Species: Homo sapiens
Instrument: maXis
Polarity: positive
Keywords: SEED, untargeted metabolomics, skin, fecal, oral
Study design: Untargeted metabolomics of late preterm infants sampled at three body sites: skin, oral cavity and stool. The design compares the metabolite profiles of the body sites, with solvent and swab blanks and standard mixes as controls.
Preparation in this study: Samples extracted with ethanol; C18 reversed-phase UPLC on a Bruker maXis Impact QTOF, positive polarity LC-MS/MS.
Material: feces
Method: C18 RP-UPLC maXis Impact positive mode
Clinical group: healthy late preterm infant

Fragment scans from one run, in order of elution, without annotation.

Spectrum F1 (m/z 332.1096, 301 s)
| m/z | rel. int. |
|---|---|
| 95.0525 | 2 |
| 105.0353 | 24 |
| 139.1140 | 2 |
| 140.0169 | 12 |
| 140.1169 | 3 |
| 143.0839 | 2 |
| 145.1040 | 3 |
| 149.0620 | 100 |
| 150.0652 | 9 |
| 151.1146 | 3 |
| 155.1082 | 3 |
| 157.1234 | 5 |
| 177.0318 | 7 |
| 211.1363 | 2 |

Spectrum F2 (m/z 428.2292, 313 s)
| m/z | rel. int. |
|---|---|
| 98.9771 | 5 |
| 109.1037 | 3 |
| 116.9888 | 4 |
| 127.1138 | 10 |
| 175.0468 | 3 |
| 184.0519 | 29 |
| 185.0149 | 5 |
| 203.0251 | 13 |
| 221.0357 | 22 |
| 237.1041 | 3 |
| 238.0994 | 9 |
| 239.0471 | 20 |
| 245.0370 | 4 |
| 247.1039 | 14 |
| 263.0459 | 12 |
| 310.1575 | 11 |
| 310.6605 | 2 |
| 331.0738 | 14 |
| 332.0781 | 2 |
| 347.1404 | 3 |
| 349.0843 | 100 |
| 350.0871 | 13 |
| 351.0886 | 3 |
| 367.0945 | 15 |
| 368.0978 | 2 |

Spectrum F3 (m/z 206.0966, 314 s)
| m/z | rel. int. |
|---|---|
| 98.9563 | 6 |
| 98.9779 | 100 |
| 116.9872 | 35 |
| 124.9923 | 8 |
| 132.9592 | 6 |
| 134.9985 | 35 |
| 137.0665 | 4 |
| 143.0053 | 14 |
| 145.0195 | 9 |
| 153.0070 | 5 |
| 185.0149 | 7 |
| 203.0242 | 23 |

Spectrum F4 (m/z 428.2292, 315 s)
| m/z | rel. int. |
|---|---|
| 98.9776 | 7 |
| 109.1032 | 3 |
| 116.9881 | 4 |
| 127.1135 | 13 |
| 175.0466 | 4 |
| 184.0519 | 31 |
| 185.0142 | 5 |
| 203.0252 | 15 |
| 221.0359 | 26 |
| 222.0401 | 2 |
| 237.1039 | 4 |
| 238.1003 | 9 |
| 239.0463 | 26 |
| 245.0361 | 5 |
| 247.1047 | 16 |
| 263.0459 | 14 |
| 310.1575 | 10 |
| 331.0740 | 16 |
| 347.1408 | 3 |
| 349.0844 | 100 |
| 350.0876 | 14 |
| 351.0887 | 3 |
| 367.0944 | 15 |
| 368.0989 | 2 |

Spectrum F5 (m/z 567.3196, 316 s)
| m/z | rel. int. |
|---|---|
| 127.1139 | 25 |
| 184.0514 | 23 |
| 221.0358 | 4 |
| 238.1001 | 31 |
| 239.0456 | 5 |
| 247.1049 | 52 |
| 248.1059 | 4 |
| 263.0474 | 4 |
| 295.1548 | 100 |
| 296.1586 | 15 |
| 301.1523 | 15 |
| 310.1574 | 99 |
| 311.1603 | 9 |
| 312.1584 | 3 |
| 313.1644 | 7 |
| 321.6652 | 3 |
| 331.0734 | 13 |
| 349.0843 | 89 |
| 350.0859 | 14 |
| 367.0951 | 13 |
| 428.2296 | 19 |
| 428.7299 | 11 |
| 429.2355 | 4 |
| 457.1810 | 3 |
| 475.1898 | 13 |
| 476.1937 | 3 |
| 564.3792 | 9 |
| 565.3757 | 18 |

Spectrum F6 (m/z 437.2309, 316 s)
| m/z | rel. int. |
|---|---|
| 109.1021 | 5 |
| 121.1022 | 5 |
| 123.0826 | 7 |
| 127.1132 | 12 |
| 149.0632 | 12 |
| 159.1193 | 5 |
| 163.1121 | 10 |
| 203.1092 | 4 |
| 205.1260 | 8 |
| 218.9958 | 8 |
| 219.1777 | 87 |
| 220.1797 | 14 |
| 227.1289 | 11 |
| 235.1048 | 4 |
| 237.0054 | 4 |
| 245.1085 | 5 |
| 259.1730 | 14 |
| 261.0099 | 15 |
| 342.1850 | 6 |
| 345.0505 | 7 |
| 347.0459 | 100 |
| 348.0498 | 22 |
| 349.0562 | 9 |
| 381.3214 | 5 |
| 399.2424 | 6 |
| 434.2675 | 13 |
| 435.1924 | 6 |
| 435.2762 | 71 |

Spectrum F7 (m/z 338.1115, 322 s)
| m/z | rel. int. |
|---|---|
| 81.0722 | 22 |
| 85.0311 | 49 |
| 91.0571 | 17 |
| 105.0376 | 23 |
| 107.0887 | 17 |
| 109.0665 | 16 |
| 121.1023 | 19 |
| 131.0039 | 20 |
| 149.0115 | 23 |
| 153.0932 | 16 |
| 183.0686 | 24 |
| 211.0954 | 54 |
| 215.0248 | 28 |
| 219.0958 | 36 |
| 225.0897 | 21 |
| 237.1034 | 100 |
| 238.1091 | 18 |
| 275.1196 | 19 |
| 293.1291 | 21 |
| 295.1563 | 50 |
| 301.1565 | 28 |
| 310.1536 | 27 |
| 329.1299 | 20 |
| 336.2249 | 32 |
| 338.1123 | 87 |

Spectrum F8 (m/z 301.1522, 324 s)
| m/z | rel. int. |
|---|---|
| 81.0698 | 5 |
| 93.0738 | 6 |
| 95.0886 | 7 |
| 98.9791 | 7 |
| 105.0709 | 4 |
| 133.1061 | 6 |
| 147.1180 | 4 |
| 183.0773 | 10 |
| 183.1755 | 5 |
| 201.0810 | 14 |
| 215.0264 | 7 |
| 219.0910 | 16 |
| 231.0701 | 5 |
| 237.1046 | 100 |
| 238.1078 | 13 |
| 240.2345 | 8 |
| 242.2503 | 7 |
| 255.1089 | 7 |
| 299.1888 | 8 |

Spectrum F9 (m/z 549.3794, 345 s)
| m/z | rel. int. |
|---|---|
| 89.0625 | 23 |
| 103.0785 | 8 |
| 109.1027 | 3 |
| 117.0931 | 4 |
| 133.0886 | 18 |
| 135.1201 | 4 |
| 147.1035 | 14 |
| 161.1207 | 4 |
| 177.1141 | 4 |
| 189.1695 | 6 |
| 191.1341 | 5 |
| 205.1449 | 6 |
| 213.1151 | 4 |
| 233.0791 | 6 |
| 235.1654 | 3 |
| 263.1692 | 3 |
| 337.1095 | 43 |
| 337.2355 | 3 |
| 338.1119 | 13 |
| 431.2806 | 9 |
| 433.3003 | 5 |
| 453.3438 | 5 |
| 489.3013 | 3 |
| 546.3405 | 22 |
| 546.7916 | 3 |
| 546.8462 | 15 |
| 547.2830 | 7 |
| 547.3779 | 100 |

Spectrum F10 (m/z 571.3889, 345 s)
| m/z | rel. int. |
|---|---|
| 89.0626 | 55 |
| 97.1032 | 27 |
| 103.0752 | 29 |
| 125.0982 | 83 |
| 133.0872 | 72 |
| 143.1094 | 17 |
| 147.1033 | 50 |
| 153.0921 | 15 |
| 171.1042 | 44 |
| 177.1162 | 33 |
| 189.1148 | 93 |
| 191.1315 | 22 |
| 227.1307 | 100 |
| 245.1438 | 38 |
| 261.1126 | 48 |
| 293.2138 | 17 |
| 295.1924 | 18 |
| 337.1065 | 63 |
| 365.1415 | 15 |
| 369.2297 | 42 |
| 387.2444 | 54 |
| 397.2253 | 23 |
| 415.2386 | 33 |
| 539.3254 | 24 |
| 557.3416 | 24 |
| 568.3488 | 62 |
| 568.8575 | 50 |
| 569.3524 | 33 |

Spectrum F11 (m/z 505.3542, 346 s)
| m/z | rel. int. |
|---|---|
| 89.0621 | 18 |
| 101.0642 | 4 |
| 103.0782 | 11 |
| 125.0999 | 6 |
| 133.0879 | 22 |
| 134.0938 | 3 |
| 135.1189 | 3 |
| 147.1045 | 22 |
| 159.1188 | 4 |
| 161.1219 | 4 |
| 163.0797 | 4 |
| 175.1160 | 4 |
| 177.1145 | 4 |
| 191.1271 | 5 |
| 233.0784 | 4 |
| 293.2156 | 4 |
| 317.1736 | 24 |
| 318.1744 | 5 |
| 363.1513 | 4 |
| 373.2332 | 4 |
| 473.2964 | 5 |
| 502.2619 | 10 |
| 502.3149 | 27 |
| 502.7579 | 6 |
| 502.8156 | 15 |
| 503.3114 | 42 |
| 503.3608 | 100 |
| 503.8302 | 4 |

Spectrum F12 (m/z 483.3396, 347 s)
| m/z | rel. int. |
|---|---|
| 85.0662 | 20 |
| 89.0627 | 46 |
| 95.0894 | 22 |
| 103.0770 | 25 |
| 107.0878 | 37 |
| 109.1048 | 40 |
| 125.0970 | 25 |
| 133.0869 | 64 |
| 133.1024 | 38 |
| 147.1035 | 52 |
| 149.0578 | 23 |
| 149.0986 | 22 |
| 153.0936 | 19 |
| 159.1196 | 19 |
| 177.1133 | 23 |
| 191.1092 | 21 |
| 191.1308 | 24 |
| 215.0258 | 25 |
| 233.0835 | 22 |
| 249.1762 | 19 |
| 255.2140 | 19 |
| 285.0708 | 21 |
| 303.1602 | 19 |
| 480.2445 | 29 |
| 480.2998 | 100 |
| 480.8042 | 75 |
| 481.2481 | 27 |
| 481.3003 | 30 |

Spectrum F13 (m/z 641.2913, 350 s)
| m/z | rel. int. |
|---|---|
| 133.0884 | 7 |
| 177.1162 | 6 |
| 189.1111 | 5 |
| 213.1165 | 5 |
| 225.1848 | 5 |
| 227.1303 | 56 |
| 228.1334 | 12 |
| 245.0723 | 5 |
| 263.0822 | 30 |
| 277.1451 | 5 |
| 277.2209 | 5 |
| 301.0962 | 13 |
| 324.1437 | 11 |
| 331.1896 | 6 |
| 335.2243 | 5 |
| 337.1087 | 31 |
| 337.2366 | 6 |
| 338.1130 | 8 |
| 415.1693 | 20 |
| 440.3320 | 5 |
| 453.1856 | 98 |
| 454.1882 | 24 |
| 471.1961 | 50 |
| 472.2017 | 12 |
| 637.9052 | 20 |
| 638.4117 | 16 |
| 639.3455 | 19 |
| 641.2918 | 100 |

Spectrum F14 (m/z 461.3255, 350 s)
| m/z | rel. int. |
|---|---|
| 89.0610 | 9 |
| 93.0717 | 4 |
| 103.0776 | 6 |
| 105.0371 | 5 |
| 133.0888 | 7 |
| 135.0811 | 8 |
| 147.0446 | 5 |
| 147.1203 | 4 |
| 159.1197 | 6 |
| 165.0941 | 4 |
| 173.1364 | 4 |
| 175.1470 | 4 |
| 177.1129 | 4 |
| 185.1379 | 5 |
| 189.1664 | 4 |
| 191.1117 | 8 |
| 195.1212 | 4 |
| 205.1260 | 7 |
| 217.1250 | 5 |
| 247.0952 | 6 |
| 251.0818 | 4 |
| 259.1365 | 4 |
| 287.2014 | 5 |
| 458.2862 | 15 |
| 458.7896 | 7 |
| 459.2438 | 8 |
| 459.3351 | 100 |

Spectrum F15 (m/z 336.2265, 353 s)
| m/z | rel. int. |
|---|---|
| 89.0262 | 73 |
| 105.0359 | 84 |
| 105.0701 | 37 |
| 107.0415 | 30 |
| 107.0882 | 30 |
| 149.0633 | 99 |
| 150.0673 | 31 |
| 197.0145 | 31 |
| 215.0242 | 87 |
| 294.2448 | 87 |
| 336.2315 | 100 |

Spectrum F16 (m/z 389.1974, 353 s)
| m/z | rel. int. |
|---|---|
| 91.0561 | 6 |
| 95.0492 | 4 |
| 119.0516 | 88 |
| 120.0547 | 4 |
| 137.0614 | 8 |
| 149.0271 | 3 |
| 149.0597 | 3 |
| 155.0717 | 3 |
| 173.0802 | 3 |
| 215.0951 | 4 |
| 269.1101 | 3 |
| 351.1856 | 7 |
| 369.1998 | 8 |
| 387.2736 | 3 |
| 389.1978 | 100 |

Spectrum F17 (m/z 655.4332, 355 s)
| m/z | rel. int. |
|---|---|
| 89.0623 | 35 |
| 101.0627 | 8 |
| 103.0775 | 22 |
| 117.0928 | 7 |
| 133.0881 | 33 |
| 147.1048 | 34 |
| 158.0929 | 7 |
| 161.1194 | 10 |
| 165.0948 | 38 |
| 177.1154 | 15 |
| 191.1301 | 11 |
| 205.1258 | 7 |
| 205.1449 | 7 |
| 227.1284 | 7 |
| 249.1719 | 10 |
| 335.2233 | 7 |
| 337.1090 | 92 |
| 338.1111 | 93 |
| 339.1130 | 12 |
| 341.1266 | 22 |
| 341.1977 | 100 |
| 342.2016 | 21 |
| 369.1989 | 9 |
| 443.3572 | 12 |
| 569.2445 | 10 |
| 652.4089 | 27 |
| 652.9001 | 8 |
| 653.3970 | 13 |

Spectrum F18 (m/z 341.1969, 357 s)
| m/z | rel. int. |
|---|---|
| 105.0355 | 89 |
| 106.0390 | 9 |
| 109.1054 | 5 |
| 119.0902 | 4 |
| 123.1201 | 4 |
| 133.0659 | 8 |
| 133.1021 | 4 |
| 147.1203 | 4 |
| 163.0777 | 100 |
| 190.9563 | 7 |
| 247.0843 | 4 |
| 285.1367 | 7 |
| 339.1266 | 4 |
| 341.1972 | 30 |

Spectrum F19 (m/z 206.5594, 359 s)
| m/z | rel. int. |
|---|---|
| 77.0428 | 11 |
| 95.0514 | 31 |
| 105.0367 | 100 |
| 106.0430 | 4 |
| 117.0027 | 8 |
| 150.9869 | 16 |
| 160.9927 | 27 |
| 168.9952 | 9 |
| 179.0031 | 40 |
| 197.0147 | 87 |
| 198.0182 | 5 |
| 202.0184 | 6 |

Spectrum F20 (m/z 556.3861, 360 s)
| m/z | rel. int. |
|---|---|
| 89.0627 | 52 |
| 94.0730 | 9 |
| 101.0610 | 13 |
| 103.0778 | 39 |
| 105.0354 | 36 |
| 125.0987 | 17 |
| 133.0871 | 72 |
| 135.1201 | 9 |
| 137.0984 | 11 |
| 143.1118 | 9 |
| 147.1034 | 49 |
| 149.0626 | 100 |
| 149.0993 | 10 |
| 150.0668 | 16 |
| 161.1206 | 11 |
| 165.0925 | 10 |
| 165.1259 | 13 |
| 177.1147 | 14 |
| 189.1176 | 14 |
| 191.1307 | 15 |
| 213.1121 | 11 |
| 227.1292 | 17 |
| 242.2869 | 11 |
| 334.1007 | 22 |
| 400.0619 | 13 |
| 553.3465 | 36 |
| 553.8519 | 27 |
| 554.3502 | 16 |

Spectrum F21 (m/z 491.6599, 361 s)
| m/z | rel. int. |
|---|---|
| 105.0355 | 41 |
| 106.0390 | 3 |
| 149.0616 | 64 |
| 150.0650 | 7 |
| 179.0034 | 4 |
| 197.0142 | 8 |
| 215.0249 | 10 |
| 267.0569 | 7 |
| 273.0802 | 3 |
| 285.0668 | 10 |
| 334.0996 | 100 |
| 335.1029 | 13 |
| 336.0969 | 2 |
| 345.0682 | 4 |
| 371.0835 | 14 |
| 372.0866 | 3 |
| 389.0938 | 9 |
| 475.1108 | 31 |
| 476.1134 | 9 |

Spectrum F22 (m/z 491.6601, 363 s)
| m/z | rel. int. |
|---|---|
| 105.0357 | 41 |
| 106.0387 | 3 |
| 149.0618 | 64 |
| 150.0654 | 7 |
| 179.0040 | 4 |
| 197.0148 | 7 |
| 215.0253 | 10 |
| 267.0570 | 6 |
| 273.0805 | 3 |
| 285.0672 | 9 |
| 334.0999 | 100 |
| 335.1028 | 13 |
| 336.0977 | 2 |
| 345.0685 | 4 |
| 371.0844 | 13 |
| 372.0875 | 3 |
| 389.0949 | 9 |
| 475.1112 | 31 |
| 476.1148 | 9 |

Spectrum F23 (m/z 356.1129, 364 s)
| m/z | rel. int. |
|---|---|
| 105.0357 | 41 |
| 106.0392 | 3 |
| 119.0512 | 13 |
| 149.0618 | 100 |
| 150.0663 | 3 |
| 179.0035 | 4 |
| 197.0153 | 7 |
| 215.0249 | 12 |
| 267.0577 | 3 |
| 285.0687 | 4 |
| 311.0827 | 4 |

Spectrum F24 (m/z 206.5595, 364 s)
| m/z | rel. int. |
|---|---|
| 56.9682 | 5 |
| 77.0413 | 13 |
| 95.0510 | 19 |
| 96.0534 | 5 |
| 105.0365 | 100 |
| 106.0399 | 5 |
| 117.0050 | 5 |
| 150.9858 | 6 |
| 160.9926 | 16 |
| 168.9973 | 7 |
| 179.0046 | 50 |
| 197.0148 | 75 |
| 198.0159 | 5 |
| 202.0160 | 6 |

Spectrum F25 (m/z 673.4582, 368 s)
| m/z | rel. int. |
|---|---|
| 89.0621 | 53 |
| 101.0621 | 12 |
| 103.0783 | 24 |
| 133.0884 | 71 |
| 147.1035 | 47 |
| 149.0621 | 9 |
| 158.0962 | 8 |
| 161.1207 | 16 |
| 163.0781 | 10 |
| 177.1149 | 25 |
| 191.1300 | 16 |
| 249.1722 | 8 |
| 307.2678 | 9 |
| 325.2782 | 23 |
| 337.1086 | 21 |
| 355.2213 | 8 |
| 361.2346 | 13 |
| 365.1397 | 16 |
| 373.2306 | 100 |
| 374.2331 | 38 |
| 375.2412 | 9 |
| 391.2397 | 30 |
| 392.2427 | 12 |
| 670.3450 | 9 |
| 670.4194 | 26 |
| 670.9302 | 12 |
| 671.4258 | 12 |
| 671.4877 | 12 |

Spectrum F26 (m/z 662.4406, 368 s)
| m/z | rel. int. |
|---|---|
| 87.0473 | 11 |
| 89.0625 | 72 |
| 103.0766 | 40 |
| 117.0937 | 13 |
| 129.0943 | 10 |
| 133.0879 | 100 |
| 147.1040 | 55 |
| 151.0883 | 10 |
| 158.0962 | 17 |
| 161.1196 | 23 |
| 165.1037 | 14 |
| 177.1151 | 32 |
| 187.1166 | 13 |
| 191.1303 | 33 |
| 205.1449 | 20 |
| 249.1738 | 9 |
| 299.1439 | 16 |
| 325.2782 | 35 |
| 337.1085 | 66 |
| 338.1127 | 13 |
| 347.2225 | 13 |
| 349.2043 | 14 |
| 367.1845 | 17 |
| 373.2290 | 12 |
| 417.2478 | 10 |
| 659.4045 | 54 |
| 659.9106 | 40 |
| 660.4106 | 24 |

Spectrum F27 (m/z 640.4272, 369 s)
| m/z | rel. int. |
|---|---|
| 89.0621 | 72 |
| 101.0625 | 10 |
| 103.0770 | 44 |
| 117.0933 | 13 |
| 133.0885 | 67 |
| 143.0884 | 10 |
| 147.1044 | 65 |
| 149.0625 | 14 |
| 158.0968 | 16 |
| 161.1178 | 19 |
| 165.1009 | 27 |
| 177.1153 | 27 |
| 180.1076 | 9 |
| 187.1167 | 10 |
| 191.1293 | 19 |
| 205.1453 | 32 |
| 213.1118 | 10 |
| 325.2810 | 13 |
| 329.1770 | 27 |
| 337.1086 | 43 |
| 359.2078 | 9 |
| 475.2962 | 9 |
| 637.3974 | 100 |
| 637.7313 | 32 |
| 637.8945 | 55 |
| 638.0687 | 14 |
| 638.4003 | 45 |
| 638.8962 | 15 |

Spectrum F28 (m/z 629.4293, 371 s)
| m/z | rel. int. |
|---|---|
| 87.0473 | 11 |
| 89.0626 | 87 |
| 90.0661 | 10 |
| 101.0603 | 13 |
| 103.0778 | 46 |
| 117.0931 | 11 |
| 129.0927 | 10 |
| 133.0874 | 100 |
| 134.0899 | 9 |
| 147.1028 | 64 |
| 149.0609 | 11 |
| 151.1144 | 9 |
| 158.0946 | 13 |
| 161.1199 | 16 |
| 165.1030 | 11 |
| 177.1137 | 38 |
| 191.1297 | 30 |
| 205.1455 | 16 |
| 227.1287 | 12 |
| 249.1739 | 10 |
| 307.2637 | 9 |
| 325.2752 | 12 |
| 337.1084 | 24 |
| 626.3990 | 44 |
| 626.8990 | 23 |
| 627.3475 | 8 |
| 627.3958 | 23 |
| 627.9023 | 9 |

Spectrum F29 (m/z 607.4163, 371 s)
| m/z | rel. int. |
|---|---|
| 89.0624 | 95 |
| 103.0766 | 60 |
| 117.0926 | 15 |
| 129.0930 | 16 |
| 133.0877 | 100 |
| 143.1078 | 14 |
| 147.1041 | 92 |
| 158.0962 | 18 |
| 161.1195 | 31 |
| 165.1006 | 13 |
| 173.1227 | 13 |
| 177.1147 | 34 |
| 191.1295 | 39 |
| 205.1456 | 15 |
| 227.1313 | 21 |
| 271.0777 | 14 |
| 325.2750 | 11 |
| 337.1094 | 36 |
| 373.2250 | 14 |
| 399.2416 | 13 |
| 421.2228 | 26 |
| 425.3477 | 14 |
| 437.2249 | 15 |
| 569.3319 | 12 |
| 604.3844 | 53 |
| 604.8851 | 39 |
| 605.3389 | 15 |
| 605.3877 | 46 |

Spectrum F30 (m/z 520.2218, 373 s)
| m/z | rel. int. |
|---|---|
| 99.0461 | 3 |
| 105.0354 | 9 |
| 133.0873 | 2 |
| 149.0617 | 100 |
| 150.0654 | 11 |
| 184.0755 | 33 |
| 193.0876 | 9 |
| 333.0929 | 2 |
| 337.1300 | 3 |
| 517.3217 | 2 |
| 517.3906 | 5 |
| 518.3278 | 2 |

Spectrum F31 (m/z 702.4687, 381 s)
| m/z | rel. int. |
|---|---|
| 87.0478 | 9 |
| 89.0618 | 44 |
| 103.0777 | 29 |
| 117.0935 | 8 |
| 133.0882 | 77 |
| 134.0909 | 7 |
| 143.1080 | 8 |
| 147.1036 | 41 |
| 158.0954 | 15 |
| 161.1198 | 7 |
| 165.1007 | 6 |
| 175.1360 | 6 |
| 177.1139 | 24 |
| 187.1142 | 6 |
| 191.1301 | 16 |
| 205.1461 | 7 |
| 209.1311 | 6 |
| 309.2824 | 11 |
| 337.1088 | 26 |
| 351.1242 | 8 |
| 365.1411 | 9 |
| 391.1555 | 100 |
| 391.2499 | 13 |
| 392.1587 | 16 |
| 665.2621 | 6 |
| 699.4454 | 20 |
| 699.9494 | 13 |
| 700.4460 | 12 |

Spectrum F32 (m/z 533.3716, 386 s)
| m/z | rel. int. |
|---|---|
| 89.0617 | 5 |
| 103.0779 | 2 |
| 105.0350 | 4 |
| 113.0616 | 1 |
| 133.0884 | 4 |
| 147.1030 | 3 |
| 149.0618 | 54 |
| 150.0653 | 3 |
| 191.1300 | 1 |
| 193.0885 | 5 |
| 351.1455 | 1 |
| 531.3691 | 9 |
| 533.3727 | 100 |

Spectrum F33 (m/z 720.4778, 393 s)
| m/z | rel. int. |
|---|---|
| 87.0462 | 5 |
| 89.0617 | 28 |
| 101.0626 | 4 |
| 102.0693 | 4 |
| 103.0768 | 7 |
| 117.0927 | 5 |
| 121.1028 | 4 |
| 133.0874 | 40 |
| 134.0920 | 5 |
| 144.0788 | 3 |
| 145.0868 | 5 |
| 147.1022 | 9 |
| 166.0902 | 3 |
| 177.1134 | 19 |
| 191.1282 | 4 |
| 221.1396 | 3 |
| 247.2438 | 3 |
| 309.2802 | 100 |
| 310.2839 | 24 |
| 569.3199 | 4 |
| 613.3378 | 4 |
| 717.1763 | 3 |
| 717.4426 | 19 |
| 717.6729 | 4 |
| 717.9445 | 17 |
| 718.4384 | 15 |
| 718.6802 | 15 |
| 718.9378 | 11 |

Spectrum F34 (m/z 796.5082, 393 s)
| m/z | rel. int. |
|---|---|
| 87.0453 | 3 |
| 89.0613 | 21 |
| 101.0607 | 2 |
| 131.0714 | 3 |
| 133.0869 | 38 |
| 134.0904 | 3 |
| 145.0863 | 3 |
| 175.0979 | 3 |
| 177.1131 | 18 |
| 178.1163 | 2 |
| 221.1394 | 4 |
| 265.2541 | 3 |
| 309.1980 | 2 |
| 309.2798 | 100 |
| 310.2838 | 22 |
| 311.2860 | 2 |
| 437.2338 | 2 |
| 569.3143 | 3 |
| 613.3431 | 3 |
| 657.3641 | 2 |

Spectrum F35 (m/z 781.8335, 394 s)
| m/z | rel. int. |
|---|---|
| 87.0451 | 4 |
| 89.0612 | 19 |
| 101.0601 | 3 |
| 109.1023 | 2 |
| 131.0720 | 2 |
| 133.0870 | 37 |
| 134.0907 | 3 |
| 145.0876 | 4 |
| 175.0977 | 2 |
| 177.1129 | 19 |
| 221.1390 | 3 |
| 265.2560 | 3 |
| 309.2801 | 100 |
| 310.2836 | 23 |
| 311.2870 | 3 |
| 437.2340 | 2 |
| 569.3159 | 3 |
| 613.3427 | 2 |
| 657.3685 | 2 |

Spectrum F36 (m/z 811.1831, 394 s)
| m/z | rel. int. |
|---|---|
| 87.0464 | 4 |
| 89.0615 | 18 |
| 101.0608 | 3 |
| 131.0715 | 3 |
| 133.0869 | 34 |
| 145.0887 | 3 |
| 175.0980 | 2 |
| 177.1130 | 17 |
| 221.1395 | 4 |
| 265.2538 | 3 |
| 309.2798 | 100 |
| 310.2838 | 24 |
| 311.2879 | 3 |
| 525.2896 | 2 |
| 613.3368 | 2 |
| 657.3699 | 3 |

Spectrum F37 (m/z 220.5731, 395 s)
| m/z | rel. int. |
|---|---|
| 56.9670 | 5 |
| 77.0413 | 14 |
| 95.0500 | 9 |
| 105.0350 | 67 |
| 106.0401 | 4 |
| 150.9856 | 20 |
| 160.9922 | 15 |
| 168.9966 | 6 |
| 169.9951 | 4 |
| 179.0022 | 25 |
| 197.0139 | 69 |
| 198.0206 | 5 |
| 209.0286 | 5 |
| 215.0237 | 100 |
| 216.0281 | 5 |

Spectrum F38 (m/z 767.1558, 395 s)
| m/z | rel. int. |
|---|---|
| 87.0463 | 4 |
| 89.0613 | 17 |
| 97.1026 | 2 |
| 101.0615 | 2 |
| 131.0716 | 2 |
| 133.0870 | 35 |
| 134.0901 | 3 |
| 145.0882 | 3 |
| 163.0752 | 3 |
| 175.0978 | 2 |
| 177.1134 | 15 |
| 221.1395 | 4 |
| 265.2538 | 4 |
| 309.2799 | 100 |
| 310.2834 | 23 |
| 311.2852 | 2 |
| 365.1361 | 6 |
| 366.1406 | 2 |
| 427.1076 | 10 |

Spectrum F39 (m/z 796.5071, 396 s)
| m/z | rel. int. |
|---|---|
| 87.0471 | 3 |
| 89.0610 | 20 |
| 101.0611 | 2 |
| 131.0717 | 4 |
| 133.0871 | 38 |
| 134.0887 | 2 |
| 145.0865 | 3 |
| 175.0967 | 4 |
| 177.1134 | 16 |
| 221.1412 | 3 |
| 265.2538 | 3 |
| 309.2795 | 100 |
| 310.2824 | 24 |
| 311.2876 | 2 |
| 365.1362 | 3 |
| 613.3407 | 2 |
| 794.4663 | 2 |

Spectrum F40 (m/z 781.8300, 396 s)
| m/z | rel. int. |
|---|---|
| 87.0462 | 4 |
| 89.0612 | 19 |
| 101.0611 | 2 |
| 131.0704 | 4 |
| 133.0869 | 37 |
| 145.0863 | 3 |
| 175.0980 | 2 |
| 177.1129 | 15 |
| 189.1147 | 2 |
| 221.1390 | 3 |
| 265.2528 | 3 |
| 309.2796 | 100 |
| 310.2825 | 20 |
| 311.2852 | 4 |
| 613.3382 | 2 |

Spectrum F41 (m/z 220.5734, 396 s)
| m/z | rel. int. |
|---|---|
| 77.0411 | 14 |
| 95.0503 | 13 |
| 105.0357 | 78 |
| 148.9902 | 9 |
| 150.9845 | 23 |
| 160.9933 | 17 |
| 168.9963 | 13 |
| 179.0004 | 28 |
| 180.0079 | 5 |
| 197.0132 | 65 |
| 198.0157 | 6 |
| 215.0232 | 100 |
| 216.0268 | 5 |

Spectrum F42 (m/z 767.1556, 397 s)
| m/z | rel. int. |
|---|---|
| 87.0465 | 2 |
| 89.0613 | 22 |
| 90.0636 | 3 |
| 101.0602 | 4 |
| 131.0701 | 3 |
| 133.0868 | 40 |
| 134.0905 | 4 |
| 145.0870 | 2 |
| 177.1126 | 20 |
| 195.1229 | 3 |
| 221.1383 | 3 |
| 297.2458 | 3 |
| 309.2792 | 100 |
| 310.2824 | 23 |
| 315.2090 | 3 |
| 325.2767 | 3 |
| 333.2197 | 14 |
| 335.2192 | 3 |
| 365.1311 | 4 |
| 427.1076 | 8 |
| 437.2331 | 3 |
| 481.2635 | 2 |
| 569.3210 | 4 |
| 613.3436 | 2 |
| 733.4687 | 10 |
| 764.4588 | 16 |
| 764.9635 | 12 |
| 765.4573 | 12 |

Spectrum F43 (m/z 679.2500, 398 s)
| m/z | rel. int. |
|---|---|
| 89.0612 | 8 |
| 103.0769 | 2 |
| 133.0871 | 14 |
| 147.1024 | 2 |
| 177.1131 | 3 |
| 309.2792 | 17 |
| 310.2832 | 3 |
| 333.2192 | 3 |
| 337.1047 | 100 |
| 338.1081 | 20 |
| 339.1094 | 3 |
| 365.1360 | 63 |
| 366.1404 | 14 |
| 645.4189 | 5 |
| 676.0735 | 2 |
| 676.4044 | 7 |
| 676.9048 | 5 |
| 677.4065 | 2 |

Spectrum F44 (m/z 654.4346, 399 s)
| m/z | rel. int. |
|---|---|
| 89.0610 | 22 |
| 101.0597 | 4 |
| 103.0767 | 9 |
| 117.0920 | 4 |
| 133.0864 | 30 |
| 134.0910 | 3 |
| 144.0777 | 3 |
| 147.1018 | 11 |
| 165.1020 | 3 |
| 166.0907 | 3 |
| 177.1135 | 12 |
| 191.1281 | 4 |
| 205.1397 | 3 |
| 265.2554 | 3 |
| 285.2074 | 3 |
| 307.2173 | 3 |
| 309.2787 | 41 |
| 310.2832 | 10 |
| 337.1048 | 100 |
| 338.1077 | 29 |
| 339.1121 | 4 |
| 651.4041 | 28 |
| 651.7407 | 8 |
| 651.8956 | 9 |
| 652.0725 | 4 |
| 652.3985 | 8 |
| 652.6320 | 3 |
| 652.8923 | 4 |

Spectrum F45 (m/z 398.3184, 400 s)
| m/z | rel. int. |
|---|---|
| 85.0283 | 86 |
| 103.0414 | 4 |
| 107.0843 | 5 |
| 121.1011 | 5 |
| 135.1151 | 11 |
| 144.1000 | 23 |
| 145.1058 | 7 |
| 147.1163 | 6 |
| 149.0599 | 7 |
| 159.1120 | 4 |
| 171.0709 | 8 |
| 187.1070 | 18 |
| 219.2070 | 6 |
| 231.1340 | 10 |
| 237.2180 | 10 |
| 241.1396 | 4 |
| 339.2503 | 10 |
| 379.3084 | 7 |
| 398.3199 | 100 |

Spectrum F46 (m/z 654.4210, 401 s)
| m/z | rel. int. |
|---|---|
| 87.0443 | 3 |
| 89.0595 | 22 |
| 101.0583 | 3 |
| 102.0670 | 3 |
| 103.0746 | 3 |
| 124.0794 | 3 |
| 133.0843 | 36 |
| 134.0884 | 3 |
| 135.1164 | 3 |
| 144.0750 | 3 |
| 145.0851 | 4 |
| 147.1000 | 3 |
| 155.0981 | 3 |
| 175.0945 | 3 |
| 177.1093 | 15 |
| 221.1347 | 4 |
| 265.2478 | 3 |
| 309.2733 | 100 |
| 310.2762 | 20 |
| 337.0979 | 25 |
| 338.1022 | 7 |
| 569.3019 | 3 |
| 613.3286 | 4 |
| 651.3914 | 10 |
| 651.7295 | 5 |
| 651.8865 | 2 |
| 652.0638 | 4 |
| 652.3967 | 3 |

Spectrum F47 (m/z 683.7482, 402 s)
| m/z | rel. int. |
|---|---|
| 87.0423 | 4 |
| 89.0579 | 18 |
| 102.0646 | 2 |
| 124.0767 | 2 |
| 133.0817 | 33 |
| 144.0724 | 2 |
| 145.0812 | 3 |
| 155.0943 | 2 |
| 175.0906 | 2 |
| 177.1064 | 14 |
| 221.1313 | 3 |
| 265.2424 | 4 |
| 309.2676 | 100 |
| 310.2712 | 23 |
| 311.2744 | 3 |
| 613.3165 | 2 |
| 645.3945 | 2 |
| 657.3413 | 3 |
| 680.4084 | 3 |
| 681.3757 | 5 |

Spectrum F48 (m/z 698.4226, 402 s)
| m/z | rel. int. |
|---|---|
| 87.0428 | 3 |
| 89.0579 | 14 |
| 101.0571 | 2 |
| 102.0655 | 2 |
| 124.0766 | 2 |
| 131.0670 | 2 |
| 133.0818 | 29 |
| 144.0729 | 2 |
| 145.0804 | 2 |
| 155.0944 | 2 |
| 177.1064 | 13 |
| 221.1294 | 2 |
| 265.2431 | 3 |
| 309.2679 | 100 |
| 310.2711 | 22 |
| 311.2747 | 3 |
| 613.3168 | 2 |

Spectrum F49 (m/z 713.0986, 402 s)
| m/z | rel. int. |
|---|---|
| 87.0422 | 3 |
| 89.0578 | 14 |
| 124.0774 | 2 |
| 133.0818 | 28 |
| 145.0816 | 3 |
| 177.1059 | 13 |
| 221.1314 | 2 |
| 265.2427 | 3 |
| 309.2676 | 100 |
| 310.2713 | 21 |
| 311.2726 | 3 |
| 657.3411 | 2 |

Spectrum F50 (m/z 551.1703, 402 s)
| m/z | rel. int. |
|---|---|
| 89.0573 | 2 |
| 105.0308 | 12 |
| 133.0813 | 5 |
| 149.0549 | 100 |
| 150.0584 | 11 |
| 193.0792 | 7 |
| 309.2684 | 9 |
| 310.2704 | 2 |
| 548.3648 | 2 |

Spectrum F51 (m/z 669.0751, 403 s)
| m/z | rel. int. |
|---|---|
| 87.0422 | 3 |
| 89.0579 | 18 |
| 101.0573 | 2 |
| 102.0648 | 3 |
| 124.0769 | 2 |
| 133.0819 | 29 |
| 134.0851 | 2 |
| 145.0813 | 3 |
| 177.1062 | 12 |
| 221.1306 | 2 |
| 265.2433 | 3 |
| 309.2679 | 100 |
| 310.2711 | 24 |
| 311.2759 | 3 |
